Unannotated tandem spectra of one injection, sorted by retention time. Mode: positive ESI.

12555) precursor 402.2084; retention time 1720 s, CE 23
M/Z|Relative
396.1292|79
355.7534|76
275.7854|77
234.7343|82
203.0700|100
53.0320|68

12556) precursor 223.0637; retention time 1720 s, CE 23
M/Z|Relative
223.0641|100
203.0704|24
185.2402|25
164.8961|24
122.0641|28
120.8894|25
103.1287|26
86.0060|29
83.8832|23
81.8746|21

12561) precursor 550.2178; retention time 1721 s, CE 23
M/Z|Relative
544.9426|52
500.4618|46
304.6798|47
277.2495|67
252.2280|48
228.9645|99
202.0890|100
193.1982|46
119.0811|46
101.9694|49
62.9719|53

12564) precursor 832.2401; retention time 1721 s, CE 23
M/Z|Relative
586.5580|7
503.1082|9
429.0876|11
415.0371|13
359.0300|7
358.9510|9
355.0700|100
350.9579|7
349.7699|7
312.9621|7
299.0622|24
281.0521|15
239.0952|20
228.9668|9
221.0853|11
202.9528|7
202.0890|12
101.9435|8

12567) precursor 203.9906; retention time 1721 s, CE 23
M/Z|Relative
203.9908|100
202.0891|24
186.9637|15
112.1301|16
67.9809|15
53.0529|17
47.8984|14
46.9013|16

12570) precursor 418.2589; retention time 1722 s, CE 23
M/Z|Relative
256.7884|97
228.9679|86
206.9054|100
147.9819|94
109.0248|88

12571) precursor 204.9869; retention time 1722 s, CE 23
M/Z|Relative
204.9869|100
201.1763|9
186.7860|9
168.8378|11
70.0598|9

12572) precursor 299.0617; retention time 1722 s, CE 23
M/Z|Relative
228.9688|100
225.1281|17
166.0427|12
141.1645|15

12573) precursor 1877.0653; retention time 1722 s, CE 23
M/Z|Relative
640.1678|22
588.3280|22
569.1160|24
228.9740|45
228.9585|100
203.0297|23
202.0891|39

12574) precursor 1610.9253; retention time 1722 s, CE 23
M/Z|Relative
1270.8550|84
1151.1199|93
803.8951|77
440.5543|79
341.3293|74
328.5729|74
320.4288|74
305.8215|87
228.9661|100
193.9609|85
188.6676|89
170.5978|78
159.9761|72

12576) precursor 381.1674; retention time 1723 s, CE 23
M/Z|Relative
381.1670|100
321.9033|6
139.9512|5
99.1285|5
76.9582|5
63.0905|6
53.0063|5
50.9894|5

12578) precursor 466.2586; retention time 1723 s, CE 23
M/Z|Relative
316.6837|89
292.9042|98
283.9109|100
221.8496|89
160.8694|87
88.9780|99
75.1022|87

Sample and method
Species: Homo sapiens
Mass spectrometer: Thermo Orbitrap Exploris 240
Preparation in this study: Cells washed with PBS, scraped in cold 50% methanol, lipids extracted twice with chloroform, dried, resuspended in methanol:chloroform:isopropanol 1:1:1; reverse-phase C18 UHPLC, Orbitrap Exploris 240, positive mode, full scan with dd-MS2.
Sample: material: cultured fibroblast cells; time: 24 hours post infection; strain: HFF-hTERT fibroblasts; treatment: HCMV infection (TB40/E-GFP); sample source: Primary human fibroblast cells (HFF)
Project: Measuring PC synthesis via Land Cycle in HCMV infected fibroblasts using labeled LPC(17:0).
